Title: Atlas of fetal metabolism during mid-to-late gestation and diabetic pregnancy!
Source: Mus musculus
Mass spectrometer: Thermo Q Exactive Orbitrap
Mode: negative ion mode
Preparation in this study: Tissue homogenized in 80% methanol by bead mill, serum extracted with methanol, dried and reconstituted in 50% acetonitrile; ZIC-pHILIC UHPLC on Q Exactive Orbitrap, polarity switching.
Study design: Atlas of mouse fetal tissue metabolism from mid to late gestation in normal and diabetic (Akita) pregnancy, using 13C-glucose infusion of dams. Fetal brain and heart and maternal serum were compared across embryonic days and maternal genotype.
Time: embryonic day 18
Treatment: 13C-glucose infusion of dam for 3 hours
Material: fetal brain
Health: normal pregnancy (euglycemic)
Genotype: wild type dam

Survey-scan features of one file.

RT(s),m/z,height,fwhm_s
735,250.1428,1.4e4,410
739,313.1834,1.8e5,13
739,265.0552,1.7e5,17
739,203.0865,1.0e5,17
739,219.0643,8.4e4,20
739,251.0604,6.3e4,17
739,291.0530,5.9e4,13
739,287.0369,5.0e4,17
739,243.0792,3.8e4,17
739,285.0359,3.6e4,27
739,241.0841,3.5e4,14
739,238.1064,3.3e4,186
739,334.1391,2.9e4,13
739,381.2000,2.6e4,86
739,269.0589,2.0e4,13
739,343.0605,2.0e4,17
739,212.0867,1.9e4,39
739,361.1477,1.8e4,209
739,176.8933,1.6e4,44
739,138.9854,1.5e4,191
739,216.8517,1.5e4,41
739,205.0844,1.4e4,20
739,173.0433,1.4e4,400
739,386.1791,1.2e4,34
739,201.0747,1.2e4,136
742,170.9947,1.4e5,89
742,115.9187,1.2e5,17
742,245.0214,1.0e5,10
742,229.0784,8.4e4,20
742,331.1814,5.6e4,13
742,269.0712,5.0e4,17
742,406.8991,4.9e4,17
742,182.8952,4.3e4,17
742,532.1110,4.0e4,19
742,483.9821,3.5e4,32
742,293.1738,2.7e4,403
742,233.1009,2.7e4,58
742,146.0932,2.6e4,16
742,156.0646,2.6e4,314
742,100.9317,2.5e4,13
742,351.1804,2.2e4,23
742,336.8958,2.0e4,86
742,188.0908,1.7e4,66
742,226.1065,1.5e4,146
742,99.0066,1.3e4,53
742,240.1415,1.1e4,420
745,440.0177,1.6e5,32
745,462.0006,8.0e4,32
745,553.1288,6.2e4,32
745,510.1135,6.2e4,19
745,504.1108,4.9e4,26
745,510.1278,4.7e4,26
745,223.0859,4.2e4,39
745,526.0915,4.2e4,29
745,461.9855,4.0e4,32
745,365.0260,3.6e4,32
745,441.9662,3.0e4,26
745,729.0523,2.8e4,26
745,184.0591,2.5e4,103
745,209.0073,1.5e4,16
745,142.0852,1.2e4,142
745,191.0467,1.2e4,26
745,145.0849,1.1e4,20
748,320.1168,1.9e5,20
748,194.0277,1.5e5,29
748,531.1457,1.3e5,26
748,182.9539,1.0e5,71
748,320.2152,9.5e4,19
748,488.1331,8.0e4,26
748,490.1212,7.4e4,23
748,301.9949,7.2e4,13
748,195.0313,5.4e4,26
748,159.5030,2.9e4,16
748,360.0401,1.7e4,26
748,126.0540,1.6e4,104
748,184.8928,1.5e4,49
748,328.0449,1.5e4,16
748,110.0196,1.5e4,20
748,237.1321,1.3e4,93
748,478.0016,1.3e4,20
748,214.0690,1.1e4,63
751,137.5305,2.0e5,19
751,172.0593,1.6e5,23
751,80.0151,1.4e5,19
751,984.1758,1.4e5,16
751,284.0388,1.2e5,19
751,679.0784,1.1e5,19
751,196.0592,1.0e5,16
751,173.0069,8.4e4,23
751,71.2374,8.1e4,13
751,150.5201,6.7e4,19
751,183.0273,6.7e4,20
751,701.0595,6.4e4,23
751,665.0864,5.3e4,16
751,73.6799,4.7e4,16
751,213.0620,4.3e4,13
751,417.9898,4.2e4,16
751,362.0281,3.7e4,26
751,346.0560,3.7e4,23
751,129.0269,3.4e4,16
751,86.0224,3.4e4,13
751,783.0643,3.3e4,20
751,107.5200,3.1e4,13
751,325.0767,3.0e4,16
751,75.5124,2.8e4,20
751,362.0156,2.8e4,16
751,71.2366,2.5e4,13
751,521.5458,2.3e4,16
751,73.6787,2.2e4,16
751,172.0229,2.1e4,23
751,152.0695,2.1e4,32
751,205.1577,2.0e4,70
751,533.1695,1.9e4,13
751,152.0332,1.8e4,282
751,198.0388,1.8e4,13
751,133.0162,1.5e4,437
751,122.0227,1.4e4,508
751,167.0517,1.4e4,109
751,281.2465,1.3e4,142
751,146.9853,1.2e4,337
755,502.0091,9.1e4,26
755,380.0260,6.2e4,20
755,319.9845,5.9e4,26
755,423.0360,5.7e4,23
755,852.2130,5.5e4,16
755,761.0853,4.7e4,20
755,184.9870,4.4e4,60
755,398.0359,4.3e4,20
755,182.9384,3.4e4,13
755,687.0669,3.2e4,20
755,129.5149,2.4e4,16
755,501.0134,2.1e4,20
755,160.0234,1.7e4,42
755,127.0128,1.5e4,491
755,554.1310,1.2e4,26
755,183.1005,1.1e4,104
758,358.0157,1.0e5,32
758,342.0295,9.6e4,29
758,358.0062,7.0e4,29
758,306.1645,6.7e4,26
758,320.0183,4.1e4,19
758,874.1948,2.8e4,20
758,532.1488,2.7e4,26
758,535.9915,2.4e4,26
758,512.1035,2.2e4,23
758,557.9734,1.9e4,26
758,302.1208,1.6e4,16
758,182.9982,1.4e4,20
758,269.2101,1.4e4,325
761,707.0704,6.2e4,26
761,440.0046,6.0e4,32
761,320.0969,5.4e4,26
761,244.1643,4.4e4,26
761,379.9982,3.9e4,32
761,184.9507,3.5e4,122
761,182.9951,3.4e4,29
761,723.0403,3.0e4,26
761,446.0144,2.2e4,29
761,463.9763,1.3e4,23
761,294.9912,1.3e4,26
765,386.0051,5.4e4,23
765,364.0110,5.4e4,20
765,198.9521,4.5e4,327
765,182.9795,3.8e4,20
765,379.9867,2.3e4,20
765,385.9925,2.0e4,16
765,96.9829,1.7e4,496
765,100.0384,1.5e4,212
765,201.0858,1.4e4,20
768,195.9036,1.6e5,40
768,272.8811,1.3e5,26
768,516.1529,4.5e4,13
768,494.1701,4.4e4,16
768,196.9013,3.8e4,40
768,273.8810,3.0e4,26
768,350.8575,1.6e4,13
768,309.0504,1.5e4,20
768,356.1835,1.2e4,13
771,170.9948,1.3e5,304
771,319.0608,9.2e4,20
771,192.9093,4.9e4,43
771,118.9248,3.3e4,43
771,538.1345,2.8e4,13
771,112.9353,2.5e4,20
771,411.0865,2.4e4,107
771,290.8917,1.9e4,72
771,336.8958,1.9e4,103
771,274.8786,1.1e4,19
774,235.9515,5.9e4,23
774,341.1890,4.5e4,20
774,195.0491,1.6e4,96
774,363.1713,1.3e4,13
774,194.9441,1.3e4,82
774,116.9128,1.1e4,53
774,144.1090,1.1e4,321
778,173.1288,3.0e4,23
778,173.1086,1.9e4,23
778,145.0597,1.3e4,135
778,373.0628,1.1e4,17
781,369.1948,1.7e5,23
781,347.2132,1.2e5,20
781,293.0610,9.1e4,33
781,384.1893,7.7e4,27
781,301.0483,7.4e4,34
781,178.0576,7.0e4,30
781,213.0822,6.5e4,30
781,391.1768,6.0e4,23
781,229.0598,5.8e4,27
781,184.9671,5.7e4,37
781,257.0847,5.4e4,27
781,211.0580,3.5e4,30
781,521.3232,3.0e4,17
781,156.0757,2.7e4,23
781,251.0921,2.3e4,30
781,445.1895,1.9e4,17
781,154.0599,1.9e4,47
781,467.1714,1.9e4,20
781,184.9693,1.6e4,23
781,251.0508,1.6e4,24
781,391.1644,1.6e4,17
781,407.0455,1.5e4,34
781,293.0487,1.4e4,24
781,489.1534,1.3e4,17
781,222.0824,1.2e4,27
781,329.0689,1.1e4,24
784,235.0767,1.3e5,30
784,154.9452,1.0e5,201
784,182.9866,1.0e5,33
784,279.0665,7.9e4,30
784,271.0794,7.8e4,30
784,174.0997,5.5e4,27
784,253.0746,5.3e4,30
784,174.9526,5.0e4,191
784,362.1450,4.3e4,27
784,315.0425,4.0e4,30
784,295.0312,3.5e4,30
784,184.9840,3.3e4,59
784,343.0606,2.6e4,47
784,319.0463,2.4e4,34
784,335.0235,2.1e4,34
784,317.0217,1.8e4,27
784,369.1824,1.7e4,17
784,295.0401,1.6e4,34
784,485.0220,1.3e4,27
784,155.9448,1.1e4,157
788,94.9911,1.6e5,46
788,182.9538,1.1e5,221
788,173.9554,7.6e4,191
788,337.0247,1.8e4,30
788,315.0301,1.3e4,24
788,201.0747,1.2e4,249
788,173.1624,1.2e4,13
788,385.0294,1.1e4,23
791,232.9226,7.5e4,135
791,185.0262,1.6e4,83
794,182.9351,1.3e5,83
794,184.9319,4.4e4,118
794,124.0053,3.8e4,156
794,182.9971,2.4e4,28
794,317.8714,2.2e4,20
794,94.9686,1.8e4,139
794,341.0405,1.5e4,30
798,258.9190,2.9e4,286
798,153.0648,2.2e4,28
801,184.9509,3.2e4,38
801,320.8931,1.5e4,168
801,216.9263,1.3e4,110
801,240.8686,1.3e4,142
801,197.9556,1.2e4,163
805,118.9495,5.0e4,252
805,136.9600,3.0e4,235
808,94.9911,1.8e5,21
808,158.9419,5.7e4,315
808,308.0552,3.5e4,221
808,220.9342,2.7e4,263
808,310.8997,1.2e4,90
808,233.9222,1.2e4,142
811,449.1015,1.0e5,21
811,224.0470,2.5e4,17
811,192.9173,2.3e4,250
811,471.0834,2.0e4,21
811,307.0774,1.5e4,45
815,209.0997,4.6e4,31
815,184.9761,1.4e4,38
815,94.9818,1.0e4,92
815,315.0638,1.0e4,17
819,298.9112,2.8e4,211
819,136.9475,2.6e4,270
819,182.9263,2.1e4,90
819,249.0926,1.6e4,21
819,236.9194,1.4e4,261
819,307.9929,1.3e4,229
822,182.9880,1.1e5,35
822,184.9853,3.5e4,38
822,182.9445,3.3e4,39
822,180.9872,1.4e4,28
822,180.9501,1.4e4,205
822,328.0560,1.1e4,121
822,184.9412,1.0e4,45
826,196.9265,1.9e4,163
826,215.0453,1.7e4,302
829,286.0111,2.1e4,194
833,260.8717,2.0e5,28
833,358.8477,2.7e4,28
833,378.8401,2.2e4,25
833,300.8511,2.0e4,25
833,388.8171,1.3e4,18
833,340.8438,1.1e4,14
833,493.9393,1.1e4,18
836,118.9402,1.0e5,32
836,282.8534,7.2e4,25
836,184.9506,2.9e4,109
836,322.8456,2.3e4,28
836,471.9578,2.1e4,25
836,276.8454,1.9e4,21
836,380.8295,1.9e4,32
836,138.9302,1.6e4,21
836,280.8583,1.4e4,21
836,278.8693,1.3e4,25
836,298.8270,1.2e4,25
836,240.8940,1.2e4,28
836,174.9159,1.1e4,280
836,316.8287,1.0e4,14
839,290.0148,1.5e4,285
843,182.8966,3.6e4,32
850,258.8896,1.6e4,288
850,184.8923,1.3e4,21
850,166.0288,1.1e4,235
854,182.9361,1.2e5,102
854,184.9333,3.3e4,60
854,208.9327,1.6e4,168
854,94.9685,1.6e4,305
854,99.0067,1.1e4,70
857,158.9232,1.8e5,25
857,340.8372,1.5e5,25
857,178.9132,3.3e4,25
857,358.8351,3.0e4,49
857,380.8169,2.1e4,28
857,384.8011,1.9e4,25
857,320.8599,1.6e4,28
857,551.9234,1.5e4,21
857,438.8137,1.5e4,28
857,186.9022,1.3e4,21
857,360.8238,1.1e4,25
861,362.8194,5.0e4,25
861,340.8252,1.0e4,14
864,182.9450,3.4e4,39
872,152.9248,1.9e4,211
872,182.9984,1.8e4,63
872,141.9643,1.5e4,292
875,182.9901,1.1e5,60
875,176.9400,3.6e4,295
875,184.9875,3.6e4,53
879,194.9381,2.4e4,271
879,280.9032,2.0e4,278
879,214.9374,1.1e4,216
886,182.9864,9.1e4,25
886,158.9739,2.6e4,298
886,196.9016,1.2e4,84
886,330.9110,1.2e4,278
889,398.8212,8.7e4,28
889,209.8910,2.7e4,28
889,198.9066,2.0e4,25
889,420.8030,1.7e4,21
889,282.9040,1.1e4,81
889,420.7902,1.1e4,25
892,182.8972,3.5e4,35
892,183.0262,2.0e4,25
892,152.9691,1.2e4,254
896,305.9920,1.5e4,278
900,123.9444,1.8e4,71
903,94.9692,1.4e4,63
907,162.9584,2.1e4,60
910,182.9547,1.0e5,240
910,184.9507,3.0e4,70
914,242.9118,1.1e4,268
914,150.9360,1.1e4,247
917,185.0256,1.7e4,114
917,416.8304,1.6e4,150
917,238.9465,1.3e4,271
921,184.9330,3.0e4,21
924,134.9589,3.7e4,325
924,156.9375,1.2e4,278
924,184.9761,1.0e4,24
927,140.9635,1.1e5,302
927,250.0347,7.9e4,311
927,407.8986,2.2e4,219
927,297.1507,1.6e4,454
927,388.8887,1.3e4,246
931,206.0447,9.7e4,311
931,182.8949,4.8e4,21
931,184.8914,1.4e4,73
931,94.9816,1.1e4,59
935,172.9152,1.3e4,261
935,76.9895,1.2e4,311
935,408.8973,1.2e4,104
935,75.9928,1.1e4,278
938,182.9810,3.0e4,35
938,148.9598,2.1e4,264
938,188.9525,1.3e4,264
